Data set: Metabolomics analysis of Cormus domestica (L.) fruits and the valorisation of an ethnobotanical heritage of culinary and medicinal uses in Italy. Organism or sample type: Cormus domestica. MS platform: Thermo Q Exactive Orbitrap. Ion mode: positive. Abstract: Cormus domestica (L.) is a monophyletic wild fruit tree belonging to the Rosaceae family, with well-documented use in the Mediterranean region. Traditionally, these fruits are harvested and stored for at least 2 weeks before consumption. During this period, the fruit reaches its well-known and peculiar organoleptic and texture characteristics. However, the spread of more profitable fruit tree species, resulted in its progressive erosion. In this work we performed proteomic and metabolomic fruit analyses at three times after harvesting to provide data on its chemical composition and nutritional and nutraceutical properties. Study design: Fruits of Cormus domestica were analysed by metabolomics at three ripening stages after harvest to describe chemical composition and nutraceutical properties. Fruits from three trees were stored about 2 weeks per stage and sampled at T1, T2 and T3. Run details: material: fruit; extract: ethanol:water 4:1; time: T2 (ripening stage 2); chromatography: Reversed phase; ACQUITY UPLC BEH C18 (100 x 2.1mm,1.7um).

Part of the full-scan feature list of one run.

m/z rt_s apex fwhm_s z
425.1053 30 1.4e6 2 -
249.0966 30 1.2e6 5 -
263.1233 30 1.2e6 2 -
263.0758 30 8.1e6 6 -
348.0699 30 7.0e6 2 -
169.0492 30 7.0e6 6 -
167.0368 30 6.2e6 2 -
272.0846 30 5.3e6 4 -
192.0862 30 4.9e6 5 -
158.0809 30 4.8e6 3 -
123.0438 30 4.7e6 12 -
172.0964 30 4.3e6 6 -
157.0129 30 4.2e6 2 -
152.0703 30 3.6e6 3 -
649.2178 30 3.5e6 4 -
142.0860 30 3.5e6 3 -
250.0918 30 3.5e6 4 -
280.1024 30 3.4e6 3 -
195.0648 30 3.2e6 6 -
235.0808 30 3.0e6 8 -
82.0649 30 2.9e6 7 -
350.1439 30 2.8e6 3 -
224.1123 30 2.8e6 4 -
227.0581 30 2.6e6 3 -
178.1223 30 2.6e6 2 -
210.0792 30 2.5e6 2 -
207.0648 30 2.4e6 4 -
276.1437 30 2.1e6 3 -
139.0499 30 1.9e6 3 -
126.0547 30 1.8e6 6 -
441.1229 30 1.7e6 2 -
192.1228 30 1.7e6 3 -
216.0864 30 1.6e6 3 -
472.2015 30 1.5e6 2 -
291.0470 30 1.5e6 4 -
303.1073 30 1.5e6 3 -
173.0208 30 1.3e6 2 -
291.0961 30 1.3e6 3 -
195.0049 30 1.3e6 4 -
219.0971 30 1.3e6 3 -
173.0919 30 1.3e6 3 -
337.0759 30 1.3e6 11 -
245.1014 30 1.2e6 1 -
337.0890 30 1.2e6 3 -
255.0859 30 1.2e6 6 -
290.1231 30 1.2e6 3 -
368.1546 30 1.1e6 1 -
112.0755 30 1.0e6 2 -
151.0386 30 5.9e6 5 -
144.0652 30 4.8e6 6 -
178.0706 30 2.9e6 3 -
225.0154 30 2.8e6 3 -
88.0391 30 2.7e6 3 -
201.0755 30 2.3e6 6 -
262.1281 30 2.2e6 3 -
307.0785 30 1.6e6 3 -
179.0699 30 1.5e6 12 -
197.0804 30 1.4e6 6 -
252.0533 30 1.3e6 2 -
299.1332 30 1.0e6 2 -
180.1014 31 4.7e6 3 -
220.0812 31 2.6e6 4 -
243.0261 31 1.9e6 4 -
168.0878 31 1.8e6 2 -
131.0101 31 1.6e6 3 -
150.0759 31 1.5e6 7 -
337.1120 31 1.4e6 5 -
237.0964 31 1.2e6 7 -
246.0968 31 1.1e6 2 -
227.0909 31 1.1e6 7 -
190.0708 31 1.1e6 4 -
181.0491 31 9.0e6 5 -
186.0757 31 7.3e6 4 -
280.1386 31 6.6e6 3 -
153.0754 31 5.2e6 5 -
193.0492 31 5.2e6 5 -
153.0543 31 5.0e6 6 -
243.0858 31 4.8e6 4 -
504.1915 31 4.7e6 3 -
234.0968 31 4.6e6 3 -
223.0807 31 4.6e6 6 -
225.0752 31 4.2e6 5 -
235.0596 31 3.4e6 4 -
197.1016 31 3.4e6 7 -
116.0752 31 3.2e6 3 -
84.0806 31 2.8e6 3 -
125.0595 31 2.7e6 8 -
70.0367 31 2.3e6 5 -
102.0547 31 2.0e6 5 -
215.0310 31 1.8e6 4 -
671.1994 31 1.8e6 2 -
290.0757 31 1.5e6 3 -
177.0542 31 1.5e6 6 -
107.0490 31 1.4e6 6 -
215.0910 31 1.4e6 6 -
113.0343 31 1.4e6 5 -
324.1285 31 1.2e6 3 -
509.1470 31 1.0e7 3 1
220.1175 31 1.0e7 6 1
367.1206 31 9.8e6 2 1
177.0754 31 8.9e6 7 -
72.0806 31 8.2e6 2 -
91.0388 31 8.2e6 6 -
189.0756 31 7.8e6 11 -
106.0497 31 6.9e6 7 -
207.0860 31 6.0e6 11 -
228.1437 31 4.9e6 3 -
300.1650 31 4.7e6 3 -
460.2020 31 4.6e6 3 -
162.0757 31 4.3e6 7 -
112.9996 31 4.2e6 3 -
200.1124 31 4.1e6 3 -
171.0648 31 3.9e6 8 -
274.0917 31 3.8e6 3 -
202.0706 31 3.3e6 4 -
291.0834 31 1.9e6 2 -
250.1281 31 1.8e6 7 -
123.0650 31 1.8e6 7 -
104.0421 31 1.7e6 12 -
200.0913 31 1.6e6 4 -
294.1179 31 1.6e6 2 -
175.0708 31 1.4e6 5 -
95.0490 31 1.4e6 7 -
321.1176 31 1.4e6 4 -
233.1016 31 1.4e6 8 -
211.0266 31 1.3e6 5 -
387.1470 31 1.3e6 2 -
201.0519 31 1.1e6 6 -
175.0599 32 1.1e7 8 -
101.0231 32 9.8e6 10 -
73.0282 32 9.5e6 8 -
113.0595 32 9.3e6 7 -
157.0492 32 8.4e6 3 -
135.0649 32 4.5e6 7 -
191.0546 32 3.7e6 10 -
143.0700 32 3.3e6 7 -
75.0439 32 3.2e6 6 -
168.0652 32 2.3e6 5 -
689.2101 32 1.8e6 3 -
195.0860 32 1.8e6 6 -
185.0807 32 1.7e6 9 -
137.0595 32 1.6e6 14 -
527.1576 32 1.1e7 3 1
71.0490 32 5.8e6 9 -
173.0446 32 2.8e6 8 -
245.1282 32 1.9e6 5 -
239.1484 32 1.0e6 5 -
125.0231 32 8.2e6 14 -
139.0387 32 8.1e6 7 -
131.0700 32 4.8e6 6 -
131.0336 32 4.2e6 12 -
522.2021 32 4.1e6 3 -
197.1283 32 1.3e6 347 -
206.0657 32 1.2e6 14 -
324.1648 32 1.2e6 1 -
157.0493 32 8.1e6 3 -
137.0806 32 6.7e6 6 -
388.1808 32 6.1e6 3 -
105.0544 32 3.8e6 7 -
155.0700 32 2.4e6 10 -
87.0325 32 1.5e6 8 -
146.0446 32 1.5e6 5 -
707.2207 32 1.5e6 2 -
167.0699 32 1.4e6 9 -
393.1362 32 1.3e6 5 -
149.0805 32 1.3e6 5 -
343.1230 33 2.1e6 5 -
481.1156 33 1.2e6 8 -
181.0702 33 1.1e6 7 -
173.0807 33 3.9e6 16 -
148.0424 33 3.1e6 5 -
141.0179 33 2.6e6 13 -
256.1386 33 2.3e6 4 -
71.0125 33 2.3e6 7 -
256.1023 33 1.4e6 5 -
253.0913 33 1.3e6 15 -
233.0626 34 7.3e6 4 -
261.0601 34 5.6e6 6 -
321.0788 34 5.3e6 5 -
135.0285 34 3.9e6 5 -
335.0944 34 3.6e6 4 -
326.1806 34 3.1e6 8 -
287.0755 34 2.4e6 7 -
316.1235 34 2.3e6 3 -
119.0337 34 1.7e6 15 -
344.1546 34 1.6e6 3 -
172.9844 34 1.5e6 4 -
117.0227 34 1.5e6 6 -
340.1233 34 1.4e6 3 -
187.0568 34 1.3e6 1 -
117.0180 34 1.2e6 6 -
74.0963 34 1.1e6 13 -
162.0395 34 1.1e6 4 -
330.1390 34 4.3e6 4 -
174.1122 34 3.6e6 16 -
255.1628 34 2.0e6 5 -
192.0500 34 1.7e6 6 -
211.1439 34 1.2e6 348 -
151.0963 34 1.1e6 8 -
231.0472 34 1.1e6 9 -
130.0496 34 6.1e6 8 -
240.1073 34 3.5e6 8 -
123.0550 34 3.1e6 10 -
212.1124 34 2.5e6 6 -
411.1467 34 2.3e6 5 -
662.2128 34 1.7e6 4 -
196.0814 34 1.3e6 13 -
210.0969 35 9.5e6 4 1
205.0704 35 8.7e6 4 -
305.0861 35 5.2e6 8 -
240.1437 35 3.1e6 4 -
219.0848 35 2.8e6 8 -
152.0550 35 2.5e6 3 -
321.9614 35 2.2e6 3 -
323.0969 35 1.6e6 8 -
300.1285 35 1.5e6 3 -
170.0419 35 1.4e6 3 -
296.0973 35 1.2e6 4 -
368.0030 35 1.1e6 4 -
345.0788 35 1.1e6 3 -
328.1596 35 1.1e6 4 -
238.0917 35 3.3e6 6 -
492.1916 35 3.0e6 5 -
155.0337 35 2.1e6 13 -
340.1598 35 1.3e6 7 -
293.0081 35 1.3e6 3 -
215.0521 35 9.0e6 4 1
245.0628 35 8.2e6 10 1
107.0701 35 5.4e6 7 -
268.1387 35 4.0e6 5 -
238.1281 35 3.0e6 4 -
176.1279 35 2.2e6 15 -
127.0447 35 1.4e6 2 -
667.1680 35 1.2e6 4 -
154.0021 35 1.2e6 3 -
221.0418 36 1.0e7 2 -
146.0921 36 6.5e6 4 -
513.1208 36 1.7e6 2 -
231.0263 36 1.6e6 3 -
233.0418 36 1.3e6 3 -
270.1544 36 1.8e6 8 -
409.1311 36 1.8e6 5 -
310.1493 36 1.3e6 9 -
497.1470 37 7.1e6 5 1
314.1805 37 1.3e6 7 -
221.0419 37 5.3e6 1 -
206.0734 37 1.6e6 5 -
173.0416 37 1.3e6 9 -
152.0471 37 1.7e6 15 -
291.1048 38 7.8e6 4 1
377.0686 38 1.9e6 6 -
201.0365 38 1.6e6 29 -
372.1132 38 1.2e6 7 -
176.9843 39 2.1e6 4 -
426.0088 39 1.1e6 8 -
161.0119 39 2.6e6 3 -
184.9784 39 1.4e6 3 -
148.0389 39 1.1e6 6 -
123.0472 40 4.7e6 10 -
105.0367 40 1.2e6 9 -
222.0605 40 9.1e6 4 1
205.0704 40 5.5e6 4 -
191.0912 40 4.2e6 17 -
395.0791 40 1.3e6 12 -
227.0159 41 8.6e6 4 1
169.0129 41 2.4e6 4 -
423.1104 42 7.5e6 5 -
230.9899 42 6.0e6 7 -
437.9722 42 1.8e6 5 -
454.0398 42 1.6e6 6 -
303.0683 42 1.6e6 7 -
316.0548 42 1.5e6 4 -
176.0551 42 1.5e6 11 -
455.0477 42 1.4e6 6 -
193.0341 42 8.7e6 7 1
111.0075 42 7.9e6 6 -
157.0130 42 6.1e6 6 1
407.0428 42 4.8e6 4 1
284.1701 42 1.5e6 13 -
220.0412 42 1.2e6 6 -
276.0769 42 1.2e6 5 -
410.0501 42 1.3e6 6 -
212.0075 42 1.2e6 4 -
241.1543 43 4.4e6 13 -
424.1138 43 1.2e6 5 -
275.0734 43 1.1e7 6 -
273.0214 43 5.5e6 5 1
171.0286 43 1.9e6 7 -
349.1102 43 1.7e6 11 -
312.1286 43 1.3e6 21 -
409.0189 43 1.1e6 5 -
261.0942 43 9.0e6 12 -
319.0997 43 8.5e6 6 1
268.0660 43 3.4e6 6 -
228.0838 43 2.6e6 5 -
286.0919 43 2.3e6 8 1
164.0539 43 1.9e6 10 -
314.1442 43 1.9e6 7 -
302.0867 43 1.6e6 6 -
283.2630 43 1.6e6 124 -
255.2316 43 1.6e6 133 -
143.0701 43 1.5e6 6 -
291.9510 43 1.3e6 6 -
332.1336 43 1.5e6 4 -
139.0752 44 1.4e6 12 -
390.1367 45 1.7e6 6 -
293.0541 45 1.1e6 18 -
157.0469 46 6.6e6 9 -
439.1783 46 1.1e7 4 1
214.0594 46 1.3e6 13 -
228.0751 46 1.2e6 8 -
308.0188 46 1.3e6 15 -
132.9580 47 1.7e6 17 -
233.0876 47 1.3e6 28 -
265.0229 47 1.3e6 21 -
280.9953 47 1.2e6 20 -
523.1994 47 1.2e6 4 1
134.9963 48 1.1e6 18 -
159.0129 49 2.1e6 16 -
141.0180 49 1.2e6 46 -
393.1363 50 1.6e6 14 -
136.0755 50 2.3e6 17 -
309.0268 50 1.1e6 20 -
180.1016 51 4.0e6 5 1
121.0646 52 1.8e6 13 -
188.0551 52 6.3e6 11 1
210.0370 52 5.9e6 11 1
157.0832 52 2.1e6 9 -
142.0497 52 2.0e6 11 -
117.0908 52 1.7e6 13 -
170.0445 53 4.3e6 11 -
135.1013 53 1.2e6 14 -
99.0803 53 1.4e6 39 -
257.0629 54 1.6e6 8 -
273.0942 55 1.9e6 17 -
166.0708 55 3.4e6 9 -
407.1156 55 1.4e6 8 -
149.0806 55 3.2e6 11 -
85.0647 56 5.3e6 12 1
149.0443 56 3.1e6 17 -
163.9764 56 3.1e6 14 -
116.9857 56 1.9e6 17 -
141.9584 56 1.8e6 16 -
102.9701 56 1.7e6 17 -
84.9595 56 1.2e6 19 -
149.9526 56 1.2e6 16 -
169.0130 56 1.7e6 7 -
149.9608 56 1.2e6 14 -
317.0840 57 2.9e6 19 -
333.1153 57 1.5e6 21 -
147.0488 58 1.4e6 5 -
301.0892 58 4.8e6 17 1
214.0959 58 1.5e6 4 -
352.0814 58 1.1e6 4 -
169.0619 58 2.2e6 5 2
191.0752 58 1.2e6 9 -
155.0463 60 3.1e6 9 -
257.0860 60 2.2e6 8 -
117.0564 60 2.2e6 8 -
205.1014 60 2.1e6 8 -
147.0939 60 1.4e6 8 -
201.0728 60 1.4e6 24 -
202.9898 60 2.4e6 9 -
291.0591 60 1.7e6 8 -
280.0602 60 6.4e6 8 -
206.1021 60 6.2e6 11 1
168.0878 60 1.7e6 6 -
114.0619 60 1.4e6 20 -
324.0500 61 1.1e6 9 -
213.0880 61 3.3e6 7 2
197.9946 61 2.5e6 9 -
171.0652 61 2.5e6 5 -
126.0618 61 1.7e6 8 -
245.0420 61 1.3e6 8 -
203.0911 61 4.2e6 11 1
234.0546 61 2.8e6 8 -
251.1067 61 1.7e6 8 -
350.0656 61 1.5e6 6 -
74.0680 61 3.7e6 8 -
119.0540 62 6.2e6 8 -
235.0625 62 5.8e6 8 1
281.0683 62 5.4e6 8 1
110.0487 62 4.9e6 8 -
217.1070 62 1.6e6 7 -
293.0580 62 1.1e6 8 -
315.1278 62 5.7e6 7 1
289.0622 62 2.9e6 8 -
190.0285 62 2.8e6 8 -
243.0567 62 1.4e6 8 -
302.0858 62 1.2e6 7 -
284.1338 62 2.5e6 7 -
200.0803 62 2.4e6 8 -
252.1439 62 2.2e6 13 -
181.1432 62 1.4e6 7 -
424.2174 63 1.9e6 9 1
312.1650 63 1.5e6 7 -
198.9941 63 6.5e6 9 -
200.9910 63 3.5e6 9 1
249.1181 63 2.8e6 8 1
199.9928 63 1.3e6 9 -
